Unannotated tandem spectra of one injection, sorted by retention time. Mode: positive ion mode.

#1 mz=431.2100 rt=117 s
m/z 111.080;83.0, 129.052;19.2, 147.077;17.0, 149.090;14.4, 181.049;23.4, 183.050;16.0, 201.053;55.3, 214.106;17.6, 219.066;48.9, 221.049;16.0, 239.136;36.7, 240.118;17.0, 240.149;15.4, 245.042;19.2, 257.150;100.0, 258.152;19.2, 266.060;14.9, 268.114;14.9, 269.080;28.7, 275.098;15.4, 275.159;38.3, 276.195;16.0, 297.137;18.6, 329.106;42.0, 331.093;32.4, 331.122;16.5, 355.103;29.2, 379.100;15.4.

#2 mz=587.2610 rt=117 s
m/z 128.105;10.1, 156.083;18.0, 175.148;10.7, 199.106;14.1, 242.168;12.9, 257.139;14.1, 260.162;14.1, 267.124;16.3, 293.157;16.9, 297.154;15.2, 310.139;10.7, 310.174;14.1, 311.122;15.7, 311.158;27.5, 312.165;10.1, 312.194;27.0, 313.078;11.2, 313.115;100.0, 313.182;14.1, 313.209;16.3, 314.114;12.4, 314.150;10.7, 314.200;11.2, 315.115;13.5, 316.169;14.6, 329.132;17.4, 331.111;11.8, 374.099;12.4.

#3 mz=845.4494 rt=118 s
m/z 130.052;2.4, 148.078;3.4, 169.059;2.9, 211.076;2.9, 219.242;2.4, 240.122;3.3, 252.122;2.8, 257.149;17.6, 262.107;2.4, 268.096;4.9, 275.162;33.8, 276.163;7.6, 277.160;2.7, 280.117;3.1, 297.142;100.0, 298.146;18.2, 299.146;5.5, 311.112;2.9, 313.200;2.9, 329.110;5.3, 431.206;3.7, 459.176;3.2, 501.181;5.7, 571.295;26.1, 572.291;8.7, 573.267;2.8, 587.258;29.2, 588.263;7.2.

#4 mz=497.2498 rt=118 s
m/z 151.056;9.6, 169.043;7.6, 169.067;14.9, 239.132;7.9, 245.059;9.9, 251.129;6.6, 252.124;9.3, 275.138;8.6, 279.129;6.0, 280.118;5.6, 287.155;9.3, 297.048;8.6, 297.142;100.0, 298.145;37.1, 298.984;5.0, 299.122;6.3, 299.147;11.6, 299.835;6.6, 300.225;7.3, 300.335;9.3, 351.182;3.3.

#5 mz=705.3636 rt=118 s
m/z 101.063;8.2, 111.081;16.4, 128.106;9.0, 130.055;9.0, 147.074;8.5, 183.046;8.2, 239.135;8.2, 240.121;14.8, 251.061;8.5, 253.055;8.8, 257.149;47.1, 258.154;9.9, 268.092;12.1, 272.091;9.9, 275.161;100.0, 277.164;9.0, 310.110;12.6, 327.128;10.1, 329.116;25.5, 371.125;18.1, 373.107;13.4, 432.242;11.8, 501.190;16.2, 586.523;9.0, 587.259;65.2, 588.203;9.0, 588.265;19.2, 589.260;12.6.

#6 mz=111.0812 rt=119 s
m/z 91.061;15.8, 111.080;100.0.

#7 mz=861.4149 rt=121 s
m/z 165.042;13.9, 182.135;13.4, 183.043;13.9, 209.020;18.1, 209.069;13.0, 227.033;14.7, 251.070;21.0, 269.076;13.9, 275.159;29.0, 309.142;16.4, 310.103;14.7, 313.118;25.2, 313.203;14.3, 329.119;22.3, 331.098;13.9, 355.090;13.0, 373.086;19.3, 373.122;19.3, 415.112;42.4, 459.172;16.8, 501.181;26.0, 502.199;18.9, 587.191;15.6, 587.261;100.0, 588.178;13.9, 588.261;44.5, 738.844;13.9, 751.161;19.8.

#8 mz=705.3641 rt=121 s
m/z 111.079;14.4, 129.070;14.9, 130.056;22.1, 147.079;16.3, 183.046;22.6, 240.127;23.1, 257.112;15.9, 257.150;82.2, 258.154;27.4, 263.062;15.4, 268.099;13.5, 275.127;14.4, 275.160;100.0, 291.151;16.3, 312.075;13.0, 329.114;22.1, 373.104;28.9, 415.182;13.0, 429.134;13.5, 441.166;13.5, 457.207;17.3, 459.172;14.9, 477.187;14.9, 501.190;37.0, 501.300;13.9, 587.262;77.4, 588.248;33.6, 608.027;16.8.

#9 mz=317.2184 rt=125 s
m/z 103.111;5.4, 105.033;8.4, 113.135;6.3, 116.107;6.0, 126.104;4.9, 130.087;6.0, 149.061;11.8, 168.112;5.5, 172.107;12.8, 173.109;4.7, 176.093;5.2, 189.134;14.5, 200.099;4.7, 204.074;5.8, 213.195;4.9, 215.113;7.0, 216.130;4.7, 228.000;4.9, 232.146;4.7, 236.176;5.7, 243.152;5.1, 257.193;6.2, 281.126;4.9, 281.250;5.5, 282.181;10.1, 299.216;12.0, 300.183;7.9, 317.218;100.0.

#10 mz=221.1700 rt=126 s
m/z 85.061;48.3, 97.091;67.2, 102.093;53.5, 105.035;32.8, 121.097;32.8, 127.073;46.6, 133.051;50.0, 140.076;36.2, 140.142;53.5, 149.127;32.8, 160.029;51.7, 164.121;34.5, 167.068;25.9, 177.091;44.8, 177.133;39.6, 185.079;32.8, 198.057;32.8, 203.165;53.5, 221.169;100.0.

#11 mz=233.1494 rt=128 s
m/z 93.064;24.2, 95.088;10.6, 98.024;15.5, 100.042;42.2, 101.061;16.1, 107.049;19.3, 153.019;14.3, 154.060;16.8, 154.124;19.9, 155.110;15.5, 157.990;23.0, 161.064;13.7, 165.005;8.7, 170.125;17.4, 171.103;21.1, 172.120;14.3, 183.061;7.5, 186.086;14.9, 196.052;18.0, 197.125;16.8, 205.091;20.5, 216.063;13.7, 217.074;19.3, 217.100;18.0, 230.965;5.6, 233.150;100.0.

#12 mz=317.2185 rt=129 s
m/z 102.090;60.4, 105.033;19.3, 121.007;15.5, 123.121;31.4, 130.076;16.4, 133.050;15.5, 139.113;18.4, 149.073;15.5, 150.063;16.4, 155.072;18.8, 167.127;15.5, 170.070;21.7, 171.108;28.0, 172.104;15.0, 178.113;16.4, 186.039;18.4, 197.083;15.5, 198.089;17.4, 204.051;18.8, 215.115;15.5, 232.126;15.0, 242.073;17.4, 251.091;16.4, 263.087;18.4, 285.120;15.5, 299.207;20.3, 315.197;18.8, 317.216;100.0.

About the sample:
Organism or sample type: Homo sapiens
Instrument: maXis
Preparation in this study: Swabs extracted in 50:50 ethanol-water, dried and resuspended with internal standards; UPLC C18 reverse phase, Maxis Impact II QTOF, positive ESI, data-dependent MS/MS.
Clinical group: healthy
Material: skin swab, armpit
Method: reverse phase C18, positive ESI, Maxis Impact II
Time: Week 11
Dataset: Lululemon clothes study
Tags: clothes, beauty
Repository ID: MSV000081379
